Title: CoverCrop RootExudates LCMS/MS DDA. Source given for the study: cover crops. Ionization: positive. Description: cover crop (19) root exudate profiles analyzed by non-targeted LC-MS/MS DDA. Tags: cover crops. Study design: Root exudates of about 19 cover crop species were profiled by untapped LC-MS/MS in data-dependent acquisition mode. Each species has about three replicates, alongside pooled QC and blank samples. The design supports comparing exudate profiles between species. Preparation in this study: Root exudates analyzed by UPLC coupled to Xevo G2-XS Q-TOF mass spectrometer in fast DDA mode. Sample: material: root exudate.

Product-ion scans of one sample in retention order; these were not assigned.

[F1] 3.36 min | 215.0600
- 71.014, int 27
- 87.045, int 42
- 99.006, int 32
- 99.012, int 27
- 107.073, int 30
- 111.043, int 66
- 111.050, int 38
- 129.058, int 29
- 200.105, int 100
- 201.116, int 73

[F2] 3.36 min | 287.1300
- 88.040, int 13
- 95.086, int 11
- 137.096, int 10
- 177.140, int 18
- 178.125, int 12
- 205.134, int 100
- 206.137, int 11
- 223.145, int 31
- 224.130, int 21
- 251.142, int 12

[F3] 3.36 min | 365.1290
- 105.072, int 37
- 119.092, int 34
- 130.060, int 100
- 216.109, int 36
- 220.136, int 51
- 227.044, int 39
- 282.151, int 61
- 302.099, int 37
- 307.162, int 35
- 335.759, int 59

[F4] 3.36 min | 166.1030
- 57.046, int 6
- 77.045, int 10
- 84.056, int 100
- 84.960, int 43
- 91.054, int 7
- 91.059, int 6
- 92.055, int 11
- 93.057, int 7
- 140.055, int 10
- 149.092, int 6

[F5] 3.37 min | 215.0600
- 71.011, int 17
- 87.044, int 15
- 107.072, int 12
- 111.046, int 76
- 129.051, int 12
- 129.058, int 16
- 199.096, int 58
- 199.107, int 14
- 200.102, int 100
- 201.116, int 39

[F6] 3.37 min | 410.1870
- 84.052, int 14
- 233.074, int 17
- 251.098, int 15
- 266.186, int 100
- 266.197, int 35
- 267.190, int 15
- 294.170, int 19
- 351.184, int 22
- 351.200, int 16
- 365.147, int 23

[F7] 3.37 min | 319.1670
- 71.090, int 14
- 117.065, int 15
- 118.051, int 49
- 135.074, int 23
- 140.118, int 41
- 157.131, int 24
- 157.138, int 40
- 158.134, int 38
- 172.146, int 100
- 218.148, int 32

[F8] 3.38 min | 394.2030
- 120.079, int 4
- 263.134, int 4
- 266.186, int 100
- 267.191, int 11
- 376.220, int 3
- 376.237, int 4

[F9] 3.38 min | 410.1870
- 112.085, int 46
- 234.148, int 36
- 234.158, int 41
- 251.106, int 35
- 266.179, int 100
- 266.191, int 94
- 298.116, int 48
- 365.150, int 88
- 392.140, int 37
- 392.232, int 35

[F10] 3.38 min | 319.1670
- 100.116, int 24
- 118.050, int 26
- 120.065, int 18
- 135.074, int 20
- 140.117, int 26
- 157.135, int 53
- 158.132, int 23
- 172.145, int 100
- 218.147, int 20
- 218.157, int 26

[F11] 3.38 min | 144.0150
- 63.023, int 2
- 89.039, int 90
- 115.056, int 3
- 116.050, int 100
- 117.051, int 4
- 127.055, int 2

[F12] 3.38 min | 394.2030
- 86.096, int 6
- 136.074, int 4
- 266.184, int 100
- 267.193, int 12
- 376.184, int 4
- 376.225, int 5
- 377.209, int 7

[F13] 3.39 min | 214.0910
- 106.067, int 8
- 111.046, int 2
- 198.091, int 62
- 199.099, int 100
- 200.103, int 9

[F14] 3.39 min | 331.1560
- 85.065, int 100
- 107.087, int 43
- 120.080, int 77
- 120.088, int 27
- 125.099, int 30
- 142.120, int 50
- 142.128, int 31
- 165.096, int 61
- 230.147, int 54
- 314.166, int 34

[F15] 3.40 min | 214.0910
- 106.066, int 7
- 111.044, int 2
- 198.092, int 68
- 199.099, int 100
- 200.103, int 8

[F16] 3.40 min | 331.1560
- 79.055, int 25
- 85.066, int 83
- 120.083, int 100
- 126.104, int 22
- 160.077, int 39
- 165.099, int 45
- 174.152, int 27
- 177.124, int 28
- 230.145, int 41
- 313.163, int 27

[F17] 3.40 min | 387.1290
- 109.069, int 4
- 118.065, int 100
- 120.079, int 9
- 120.087, int 6
- 134.106, int 5
- 146.062, int 11
- 162.086, int 4
- 164.077, int 4
- 188.068, int 18
- 242.144, int 5

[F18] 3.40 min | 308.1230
- 71.050, int 17
- 85.067, int 48
- 91.054, int 37
- 105.069, int 43
- 107.084, int 22
- 109.102, int 28
- 133.103, int 100
- 151.107, int 27
- 151.116, int 27
- 169.126, int 24

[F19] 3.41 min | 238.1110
- 133.103, int 11
- 136.072, int 17
- 136.081, int 18
- 137.083, int 22
- 137.092, int 7
- 162.089, int 7
- 192.139, int 100
- 193.153, int 7
- 202.120, int 7
- 220.134, int 34

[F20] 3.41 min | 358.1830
- 87.042, int 28
- 91.055, int 30
- 103.039, int 64
- 103.044, int 37
- 107.083, int 46
- 111.082, int 50
- 114.054, int 73
- 196.134, int 100
- 210.151, int 63
- 213.158, int 32

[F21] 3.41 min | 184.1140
- 60.052, int 15
- 60.056, int 31
- 84.968, int 17
- 98.985, int 15
- 125.001, int 16
- 128.056, int 20
- 141.058, int 16
- 142.133, int 100
- 143.138, int 25
- 144.079, int 15

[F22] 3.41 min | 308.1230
- 85.066, int 32
- 91.057, int 38
- 91.064, int 26
- 105.072, int 54
- 109.103, int 37
- 123.125, int 17
- 133.101, int 100
- 150.097, int 18
- 151.112, int 23
- 184.996, int 18

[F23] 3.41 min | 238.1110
- 108.082, int 5
- 133.103, int 9
- 136.077, int 37
- 137.084, int 25
- 148.079, int 8
- 162.094, int 8
- 192.138, int 100
- 202.125, int 11
- 220.136, int 42
- 221.139, int 6

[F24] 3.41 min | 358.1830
- 103.037, int 25
- 107.086, int 100
- 114.056, int 29
- 114.094, int 17
- 133.087, int 18
- 135.086, int 21
- 196.135, int 68
- 210.150, int 30
- 213.166, int 16
- 258.137, int 16

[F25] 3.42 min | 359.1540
- 91.057, int 12
- 93.068, int 11
- 93.075, int 13
- 107.086, int 100
- 111.082, int 23
- 135.081, int 27
- 138.103, int 7
- 139.074, int 14
- 153.090, int 26
- 153.100, int 8

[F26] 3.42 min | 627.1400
- 303.050, int 49
- 304.054, int 3
- 465.103, int 100
- 466.105, int 13
- 466.123, int 4

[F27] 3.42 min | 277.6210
- 84.082, int 15
- 118.064, int 11
- 119.074, int 6
- 120.082, int 8
- 134.097, int 11
- 146.059, int 11
- 160.127, int 8
- 177.121, int 13
- 201.047, int 100
- 260.167, int 9

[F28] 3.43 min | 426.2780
- 86.099, int 16
- 100.113, int 100
- 129.067, int 18
- 135.074, int 19
- 184.074, int 88
- 184.086, int 19
- 338.151, int 21
- 391.237, int 43
- 410.075, int 23
- 420.229, int 18

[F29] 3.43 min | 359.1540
- 91.053, int 7
- 93.070, int 11
- 105.069, int 7
- 107.087, int 100
- 111.084, int 21
- 135.081, int 11
- 139.076, int 9
- 153.091, int 22
- 240.121, int 5
- 258.132, int 7

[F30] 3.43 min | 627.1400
- 108.052, int 2
- 303.052, int 48
- 304.054, int 2
- 465.105, int 100
- 466.111, int 20
- 566.225, int 3
- 584.232, int 3

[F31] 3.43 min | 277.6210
- 84.082, int 21
- 118.066, int 20
- 129.102, int 9
- 130.076, int 9
- 146.061, int 14
- 162.092, int 22
- 177.114, int 11
- 193.110, int 7
- 201.047, int 100
- 201.057, int 27

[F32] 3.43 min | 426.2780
- 84.084, int 15
- 104.107, int 14
- 147.088, int 15
- 184.075, int 100
- 210.149, int 16
- 237.115, int 14
- 237.123, int 17
- 257.141, int 13
- 391.236, int 24
- 409.187, int 18

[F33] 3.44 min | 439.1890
- 114.066, int 29
- 215.116, int 58
- 225.085, int 20
- 292.159, int 74
- 292.173, int 51
- 320.161, int 37
- 338.171, int 100
- 339.180, int 15
- 377.217, int 92
- 422.227, int 12

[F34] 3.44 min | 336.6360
- 72.080, int 15
- 84.082, int 12
- 118.066, int 51
- 119.053, int 16
- 120.085, int 13
- 135.071, int 18
- 136.079, int 17
- 146.060, int 100
- 146.068, int 35
- 154.087, int 14

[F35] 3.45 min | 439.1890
- 96.045, int 22
- 114.065, int 67
- 215.107, int 31
- 215.116, int 100
- 225.083, int 31
- 225.092, int 29
- 292.162, int 88
- 338.167, int 71
- 339.165, int 34
- 377.220, int 75

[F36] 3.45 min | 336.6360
- 84.083, int 22
- 118.063, int 29
- 119.052, int 27
- 120.081, int 22
- 123.044, int 22
- 130.086, int 19
- 135.067, int 34
- 136.080, int 18
- 146.063, int 100
- 173.103, int 20

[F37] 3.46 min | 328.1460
- 72.082, int 36
- 84.082, int 36
- 91.056, int 11
- 118.065, int 42
- 120.084, int 10
- 129.102, int 44
- 136.075, int 28
- 146.061, int 100
- 155.081, int 19
- 290.151, int 37

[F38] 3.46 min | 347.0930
- 110.077, int 22
- 123.084, int 20
- 144.046, int 100
- 149.060, int 13
- 157.084, int 14
- 160.082, int 13
- 213.068, int 16
- 329.102, int 21
- 329.114, int 54
- 330.164, int 12

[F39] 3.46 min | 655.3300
- 129.102, int 17
- 245.130, int 46
- 373.230, int 19
- 411.223, int 100
- 412.230, int 20
- 536.281, int 14
- 556.278, int 11
- 584.274, int 38
- 638.317, int 34
- 638.342, int 13

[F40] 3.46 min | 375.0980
- 70.065, int 14
- 110.074, int 10
- 131.091, int 12
- 163.000, int 9
- 199.027, int 15
- 199.094, int 100
- 199.102, int 36
- 217.085, int 11
- 241.108, int 17
- 259.086, int 14

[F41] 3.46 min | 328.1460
- 72.082, int 39
- 84.080, int 35
- 84.086, int 15
- 118.063, int 28
- 129.097, int 16
- 129.104, int 43
- 136.075, int 39
- 146.061, int 100
- 155.083, int 30
- 290.154, int 31

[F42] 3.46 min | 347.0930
- 84.082, int 36
- 130.044, int 41
- 144.045, int 100
- 146.059, int 35
- 146.069, int 72
- 164.106, int 34
- 178.147, int 40
- 265.118, int 34
- 274.112, int 50
- 329.118, int 36

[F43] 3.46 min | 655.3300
- 129.102, int 41
- 245.131, int 41
- 292.165, int 16
- 373.221, int 14
- 373.235, int 17
- 411.223, int 100
- 412.232, int 27
- 457.248, int 26
- 584.252, int 15
- 638.314, int 54

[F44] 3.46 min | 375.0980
- 70.065, int 15
- 114.061, int 10
- 130.085, int 11
- 157.015, int 10
- 163.001, int 17
- 163.008, int 14
- 199.095, int 100
- 241.103, int 24
- 265.112, int 12
- 357.121, int 13

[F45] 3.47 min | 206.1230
- 121.089, int 19
- 122.097, int 5
- 145.092, int 8
- 158.096, int 27
- 159.104, int 100
- 160.113, int 45
- 173.123, int 17
- 174.123, int 4
- 188.143, int 61
- 189.148, int 4

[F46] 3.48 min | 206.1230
- 121.090, int 26
- 145.086, int 8
- 145.095, int 6
- 158.098, int 32
- 159.105, int 100
- 159.114, int 23
- 160.113, int 71
- 172.113, int 11
- 173.122, int 11
- 188.144, int 66

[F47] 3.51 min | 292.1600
- 83.084, int 10
- 107.048, int 100
- 123.045, int 38
- 135.077, int 9
- 137.059, int 17
- 147.080, int 22
- 164.106, int 24
- 164.115, int 11
- 165.084, int 14
- 165.093, int 78

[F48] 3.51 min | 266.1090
- 137.048, int 36
- 138.055, int 14
- 150.055, int 39
- 164.070, int 37
- 164.081, int 9
- 178.085, int 15
- 220.133, int 100
- 221.140, int 11
- 248.129, int 62
- 249.130, int 11

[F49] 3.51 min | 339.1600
- 95.050, int 19
- 107.085, int 17
- 109.102, int 9
- 110.028, int 9
- 125.098, int 10
- 133.104, int 24
- 153.092, int 17
- 161.095, int 13
- 220.133, int 73
- 248.129, int 100

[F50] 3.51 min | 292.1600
- 107.050, int 100
- 123.044, int 31
- 135.080, int 20
- 137.058, int 13
- 147.083, int 18
- 148.112, int 12
- 164.110, int 42
- 165.091, int 69
- 165.100, int 24
- 246.187, int 14

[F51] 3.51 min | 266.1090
- 137.046, int 16
- 137.053, int 12
- 138.052, int 10
- 150.056, int 41
- 162.056, int 10
- 164.071, int 38
- 178.084, int 14
- 220.134, int 100
- 221.138, int 7
- 248.129, int 54

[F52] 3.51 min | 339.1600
- 83.051, int 13
- 95.049, int 26
- 107.088, int 12
- 111.081, int 18
- 133.101, int 15
- 133.109, int 11
- 164.072, int 8
- 220.134, int 72
- 248.130, int 100
- 307.134, int 10

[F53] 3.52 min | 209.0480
- 85.054, int 9
- 124.080, int 12
- 127.072, int 100
- 127.080, int 21
- 128.072, int 8
- 136.075, int 13
- 152.082, int 8
- 153.078, int 8
- 163.118, int 8
- 166.078, int 8

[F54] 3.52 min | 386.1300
- 97.103, int 8
- 114.095, int 10
- 125.095, int 13
- 153.091, int 21
- 171.105, int 47
- 196.138, int 13
- 227.128, int 60
- 245.138, int 100
- 246.134, int 8
- 307.095, int 17

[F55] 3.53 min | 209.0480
- 84.965, int 18
- 85.050, int 31
- 124.087, int 17
- 127.071, int 100
- 127.080, int 66
- 134.061, int 17
- 140.084, int 17
- 145.066, int 20
- 152.073, int 16
- 163.040, int 19

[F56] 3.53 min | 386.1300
- 97.102, int 8
- 114.093, int 10
- 125.097, int 32
- 153.090, int 28
- 171.103, int 45
- 227.119, int 10
- 227.129, int 45
- 228.128, int 10
- 245.140, int 100
- 307.094, int 14

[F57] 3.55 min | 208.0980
- 84.961, int 100
- 117.057, int 17
- 124.076, int 20
- 134.061, int 16
- 152.070, int 41
- 153.084, int 26
- 154.080, int 14
- 164.071, int 23
- 178.081, int 19
- 178.090, int 22

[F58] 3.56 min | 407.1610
- 120.085, int 4
- 245.136, int 6
- 267.118, int 8
- 305.158, int 8
- 347.096, int 6
- 349.184, int 100
- 350.195, int 8
- 363.162, int 4
- 365.097, int 16
- 390.198, int 5

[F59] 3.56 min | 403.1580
- 103.038, int 21
- 110.071, int 68
- 124.084, int 17
- 141.101, int 16
- 142.124, int 17
- 146.060, int 25
- 156.077, int 100
- 176.137, int 16
- 215.115, int 18
- 253.036, int 18

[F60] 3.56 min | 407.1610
- 176.082, int 5
- 267.117, int 9
- 275.110, int 4
- 287.153, int 4
- 319.139, int 6
- 349.183, int 100
- 350.189, int 8
- 350.201, int 4
- 363.173, int 8
- 365.102, int 25

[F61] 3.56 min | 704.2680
- 110.073, int 2
- 156.077, int 10
- 376.163, int 3
- 626.236, int 4
- 644.245, int 100
- 645.248, int 32

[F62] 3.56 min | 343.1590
- 109.064, int 99
- 109.100, int 43
- 119.089, int 35
- 120.069, int 40
- 122.101, int 40
- 123.082, int 65
- 137.097, int 35
- 164.105, int 35
- 169.089, int 100
- 169.097, int 38

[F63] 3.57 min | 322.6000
- 96.042, int 14
- 96.046, int 28
- 98.066, int 10
- 110.071, int 100
- 114.058, int 10
- 118.064, int 16
- 136.077, int 14
- 146.060, int 18
- 156.078, int 58
- 157.079, int 8

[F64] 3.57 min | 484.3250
- 114.091, int 84
- 184.076, int 65
- 210.149, int 35
- 227.176, int 100
- 241.155, int 26
- 244.202, int 28
- 337.210, int 23
- 340.259, int 72
- 357.288, int 24
- 467.326, int 59

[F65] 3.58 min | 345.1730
- 95.083, int 25
- 99.080, int 85
- 99.089, int 36
- 111.088, int 25
- 114.091, int 35
- 121.103, int 100
- 123.116, int 34
- 125.094, int 28
- 139.110, int 24
- 156.144, int 41

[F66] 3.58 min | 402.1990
- 72.085, int 32
- 87.045, int 23
- 89.058, int 29
- 103.039, int 93
- 110.063, int 25
- 110.073, int 100
- 127.078, int 26
- 131.075, int 32
- 133.085, int 59
- 156.077, int 61

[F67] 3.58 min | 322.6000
- 91.055, int 13
- 96.045, int 41
- 110.072, int 100
- 114.056, int 13
- 118.064, int 9
- 136.077, int 14
- 146.058, int 7
- 156.078, int 45
- 156.090, int 7
- 167.082, int 7

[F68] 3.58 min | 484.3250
- 114.092, int 66
- 184.076, int 67
- 210.151, int 29
- 227.176, int 100
- 241.155, int 28
- 244.209, int 24
- 340.261, int 81
- 354.239, int 21
- 357.290, int 18
- 467.324, int 30

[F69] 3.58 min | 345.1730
- 95.085, int 26
- 99.081, int 100
- 109.065, int 41
- 114.094, int 35
- 116.107, int 26
- 121.096, int 27
- 121.103, int 67
- 123.080, int 25
- 139.111, int 31
- 139.119, int 38

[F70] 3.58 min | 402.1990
- 89.061, int 37
- 103.039, int 100
- 110.071, int 47
- 114.097, int 17
- 131.067, int 21
- 133.087, int 27
- 156.087, int 32
- 215.115, int 24
- 219.078, int 23
- 284.135, int 16

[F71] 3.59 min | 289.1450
- 55.056, int 58
- 67.062, int 25
- 69.070, int 23
- 83.083, int 46
- 83.089, int 100
- 98.066, int 24
- 111.082, int 24
- 162.075, int 33
- 170.115, int 26
- 226.101, int 29

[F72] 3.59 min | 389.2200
- 89.058, int 80
- 89.065, int 36
- 90.067, int 24
- 133.085, int 62
- 134.084, int 22
- 160.072, int 32
- 239.096, int 59
- 348.150, int 24
- 355.142, int 26
- 373.151, int 100

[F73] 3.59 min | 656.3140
- 138.096, int 5
- 146.062, int 4
- 166.088, int 4
- 457.245, int 32
- 457.270, int 4
- 458.247, int 10
- 638.318, int 100
- 639.193, int 4
- 639.315, int 17
- 639.336, int 13

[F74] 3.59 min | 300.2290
- 100.113, int 100
- 114.093, int 22
- 121.100, int 22
- 136.118, int 23
- 138.130, int 36
- 142.123, int 29
- 166.127, int 23
- 193.108, int 35
- 265.226, int 22
- 265.239, int 34

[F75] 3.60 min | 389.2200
- 89.056, int 65
- 89.062, int 100
- 114.091, int 29
- 133.085, int 89
- 133.097, int 54
- 174.148, int 37
- 239.102, int 42
- 240.146, int 23
- 355.141, int 22
- 373.154, int 62

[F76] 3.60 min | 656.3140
- 138.093, int 8
- 146.066, int 6
- 387.273, int 5
- 434.671, int 3
- 457.247, int 49
- 458.257, int 5
- 638.319, int 100
- 639.312, int 16
- 639.338, int 15
- 656.318, int 9

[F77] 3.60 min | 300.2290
- 100.109, int 37
- 100.115, int 100
- 121.104, int 39
- 123.080, int 53
- 142.130, int 33
- 182.118, int 41
- 201.055, int 42
- 240.159, int 36
- 255.116, int 41
- 282.209, int 48

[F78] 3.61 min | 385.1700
- 84.081, int 14
- 87.050, int 16
- 114.093, int 100
- 128.109, int 30
- 145.136, int 16
- 146.060, int 45
- 187.049, int 15
- 213.196, int 17
- 236.115, int 17
- 241.191, int 23

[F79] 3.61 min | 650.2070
- 110.072, int 22
- 156.077, int 100
- 376.157, int 11
- 376.169, int 6
- 570.208, int 5
- 578.233, int 4
- 588.219, int 41
- 589.223, int 6
- 606.231, int 55
- 607.231, int 15

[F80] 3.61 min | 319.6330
- 110.095, int 22
- 118.066, int 63
- 123.045, int 25
- 135.069, int 29
- 136.079, int 20
- 138.091, int 100
- 146.062, int 54
- 238.104, int 18
- 238.118, int 23
- 302.170, int 17

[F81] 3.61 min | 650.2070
- 110.072, int 23
- 156.076, int 100
- 376.159, int 9
- 376.173, int 8
- 423.172, int 4
- 588.219, int 24
- 588.246, int 6
- 589.225, int 15
- 606.230, int 45
- 607.231, int 20

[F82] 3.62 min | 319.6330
- 84.083, int 29
- 95.048, int 18
- 110.092, int 23
- 110.102, int 18
- 118.068, int 66
- 134.066, int 19
- 135.072, int 26
- 138.095, int 100
- 146.060, int 71
- 238.111, int 22

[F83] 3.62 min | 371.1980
- 89.060, int 10
- 111.046, int 6
- 114.092, int 10
- 128.072, int 8
- 133.089, int 7
- 182.155, int 21
- 210.149, int 100
- 226.146, int 11
- 228.161, int 9
- 245.189, int 5

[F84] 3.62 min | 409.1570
- 112.118, int 76
- 147.090, int 71
- 184.071, int 100
- 246.081, int 74
- 262.164, int 71
- 278.126, int 68
- 307.106, int 72
- 313.095, int 77
- 317.117, int 84
- 351.120, int 70

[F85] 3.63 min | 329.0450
- 110.069, int 29
- 114.090, int 66
- 123.080, int 100
- 151.076, int 28
- 156.081, int 41
- 156.090, int 29
- 199.091, int 32
- 272.052, int 29
- 311.174, int 70
- 312.176, int 33

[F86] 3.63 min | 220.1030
- 136.079, int 26
- 137.086, int 21
- 148.080, int 19
- 173.085, int 27
- 174.090, int 45
- 176.075, int 31
- 177.081, int 86
- 178.086, int 18
- 192.103, int 100
- 202.129, int 15

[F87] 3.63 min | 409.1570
- 125.003, int 52
- 135.084, int 66
- 179.155, int 77
- 184.078, int 100
- 246.077, int 100
- 247.118, int 91
- 351.187, int 83
- 366.235, int 51
- 392.188, int 91
- 393.181, int 54

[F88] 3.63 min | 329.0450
- 95.083, int 17
- 114.089, int 38
- 114.096, int 19
- 123.084, int 100
- 131.121, int 13
- 156.081, int 13
- 210.149, int 43
- 210.161, int 14
- 269.151, int 14
- 311.171, int 43

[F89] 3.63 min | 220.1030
- 137.084, int 34
- 145.089, int 17
- 148.075, int 33
- 173.089, int 21
- 174.092, int 80
- 176.073, int 18
- 177.079, int 84
- 188.105, int 22
- 192.104, int 100
- 202.125, int 47

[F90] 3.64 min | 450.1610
- 104.108, int 30
- 146.978, int 3
- 146.988, int 4
- 211.103, int 2
- 267.123, int 13
- 347.090, int 3
- 391.113, int 100
- 392.117, int 16
- 406.231, int 2

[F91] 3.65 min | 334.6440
- 84.081, int 81
- 110.024, int 35
- 118.065, int 49
- 120.082, int 27
- 127.084, int 27
- 129.105, int 76
- 146.061, int 100
- 152.074, int 40
- 290.147, int 31
- 310.179, int 32

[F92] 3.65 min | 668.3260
- 146.060, int 14
- 186.125, int 19
- 274.155, int 13
- 310.181, int 100
- 336.154, int 14
- 359.171, int 29
- 455.232, int 93
- 456.233, int 23
- 651.314, int 45
- 652.323, int 16

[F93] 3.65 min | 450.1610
- 104.107, int 34
- 144.044, int 2
- 146.984, int 5
- 170.122, int 4
- 171.102, int 2
- 189.114, int 2
- 267.118, int 5
- 267.128, int 9
- 391.114, int 100
- 392.116, int 9

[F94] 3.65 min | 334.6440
- 84.083, int 35
- 110.027, int 23
- 118.064, int 42
- 129.101, int 65
- 141.109, int 17
- 146.062, int 100
- 149.101, int 20
- 152.070, int 20
- 290.149, int 26
- 310.178, int 18

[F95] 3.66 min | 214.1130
- 79.055, int 30
- 98.059, int 22
- 98.066, int 12
- 99.046, int 11
- 107.086, int 32
- 124.113, int 54
- 125.117, int 13
- 154.071, int 11
- 168.141, int 28
- 196.134, int 100

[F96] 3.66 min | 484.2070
- 104.108, int 29
- 114.092, int 21
- 184.074, int 100
- 210.149, int 17
- 323.238, int 10
- 337.216, int 11
- 340.261, int 12
- 341.252, int 7
- 357.287, int 16
- 467.323, int 22

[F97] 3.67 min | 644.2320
- 110.071, int 23
- 156.077, int 100
- 157.079, int 5
- 269.090, int 4
- 269.100, int 4
- 326.117, int 6
- 376.161, int 29
- 402.141, int 4
- 626.242, int 7
- 627.237, int 6

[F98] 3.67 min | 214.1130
- 79.056, int 35
- 83.086, int 19
- 91.056, int 26
- 98.060, int 43
- 107.089, int 32
- 124.113, int 100
- 145.070, int 15
- 168.081, int 20
- 168.136, int 19
- 196.134, int 99

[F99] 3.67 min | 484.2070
- 104.106, int 21
- 114.094, int 32
- 184.074, int 100
- 210.148, int 28
- 227.174, int 11
- 241.156, int 15
- 337.215, int 24
- 340.262, int 15
- 354.236, int 12
- 467.333, int 19

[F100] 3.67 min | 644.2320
- 110.073, int 28
- 156.077, int 100
- 269.092, int 6
- 326.112, int 5
- 376.153, int 5
- 376.168, int 21
- 402.145, int 4
- 598.244, int 3
- 626.238, int 14
- 627.238, int 6

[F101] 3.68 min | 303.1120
- 159.079, int 35
- 161.073, int 100
- 165.075, int 44
- 219.125, int 39
- 222.083, int 38
- 222.118, int 43
- 225.116, int 42
- 245.136, int 62
- 286.186, int 62
- 295.066, int 38

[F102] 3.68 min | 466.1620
- 95.085, int 13
- 177.034, int 100
- 199.080, int 21
- 217.091, int 25
- 219.041, int 14
- 256.102, int 25
- 273.126, int 23
- 301.124, int 86
- 302.126, int 22
- 391.156, int 24

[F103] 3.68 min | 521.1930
- 110.067, int 6
- 110.075, int 19
- 136.078, int 4
- 146.061, int 8
- 156.077, int 100
- 203.091, int 5
- 319.141, int 6
- 341.137, int 5
- 376.166, int 21
- 377.166, int 5

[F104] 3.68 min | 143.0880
- 77.038, int 11
- 83.085, int 13
- 89.038, int 24
- 115.050, int 54
- 115.060, int 32
- 116.052, int 100
- 117.058, int 18
- 128.051, int 14
- 128.059, int 22
- 141.057, int 15

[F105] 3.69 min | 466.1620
- 130.052, int 19
- 162.034, int 13
- 177.033, int 100
- 198.094, int 13
- 256.102, int 33
- 273.131, int 31
- 283.110, int 14
- 301.122, int 97
- 302.121, int 20
- 391.156, int 25

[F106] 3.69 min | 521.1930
- 110.072, int 39
- 146.056, int 7
- 146.067, int 9
- 156.075, int 100
- 156.086, int 32
- 157.083, int 13
- 203.089, int 13
- 319.140, int 9
- 376.164, int 61
- 521.188, int 10

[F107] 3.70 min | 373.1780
- 112.071, int 32
- 112.079, int 45
- 135.081, int 79
- 200.116, int 34
- 216.139, int 51
- 268.158, int 100
- 314.179, int 77
- 315.192, int 29
- 355.209, int 26
- 358.200, int 29

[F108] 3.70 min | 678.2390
- 110.074, int 27
- 156.076, int 100
- 156.084, int 49
- 203.091, int 9
- 358.147, int 8
- 376.163, int 87
- 377.170, int 8
- 660.231, int 9
- 660.250, int 15
- 661.250, int 13

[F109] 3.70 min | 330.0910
- 102.058, int 7
- 142.054, int 6
- 143.061, int 79
- 144.064, int 5
- 212.073, int 17
- 229.071, int 100
- 229.083, int 33
- 230.074, int 13
- 239.091, int 8
- 239.109, int 5

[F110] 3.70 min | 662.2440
- 110.071, int 4
- 156.077, int 19
- 156.086, int 10
- 376.159, int 4
- 626.231, int 3
- 644.248, int 100
- 645.247, int 24
- 645.271, int 10
- 646.275, int 4
- 662.252, int 6

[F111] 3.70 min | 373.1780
- 123.085, int 12
- 129.075, int 17
- 135.081, int 54
- 216.139, int 46
- 254.134, int 13
- 268.157, int 100
- 313.191, int 14
- 314.176, int 29
- 314.197, int 11
- 315.176, int 17

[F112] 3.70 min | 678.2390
- 110.072, int 22
- 156.078, int 100
- 319.138, int 5
- 358.155, int 5
- 376.161, int 53
- 377.154, int 5
- 377.171, int 4
- 402.134, int 6
- 578.241, int 5
- 660.233, int 7

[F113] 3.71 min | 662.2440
- 110.074, int 4
- 156.078, int 28
- 376.161, int 4
- 377.174, int 4
- 559.075, int 3
- 620.254, int 10
- 626.242, int 3
- 644.248, int 100
- 645.248, int 30
- 645.279, int 6

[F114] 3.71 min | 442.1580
- 135.120, int 24
- 163.110, int 40
- 181.120, int 33
- 191.108, int 38
- 209.120, int 100
- 227.129, int 46
- 265.140, int 68
- 265.154, int 74
- 283.155, int 98
- 301.165, int 100

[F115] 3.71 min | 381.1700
- 121.107, int 3
- 135.067, int 2
- 148.043, int 2
- 149.025, int 6
- 207.063, int 3
- 207.071, int 3
- 267.168, int 100
- 268.161, int 4
- 268.173, int 11
- 268.183, int 6

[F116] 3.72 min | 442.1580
- 163.112, int 31
- 181.123, int 23
- 191.102, int 13
- 191.113, int 37
- 209.113, int 25
- 209.126, int 13
- 265.146, int 95
- 283.151, int 61
- 283.163, int 27
- 301.166, int 100

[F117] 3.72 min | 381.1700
- 148.049, int 6
- 149.022, int 9
- 166.102, int 3
- 203.113, int 3
- 207.067, int 10
- 267.168, int 100
- 268.165, int 10
- 268.180, int 9
- 269.123, int 3
- 363.201, int 7

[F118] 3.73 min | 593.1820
- 93.046, int 3
- 110.072, int 39
- 136.078, int 4
- 156.077, int 100
- 157.078, int 3
- 224.110, int 2
- 521.214, int 2
- 531.197, int 6
- 549.210, int 27
- 550.216, int 7
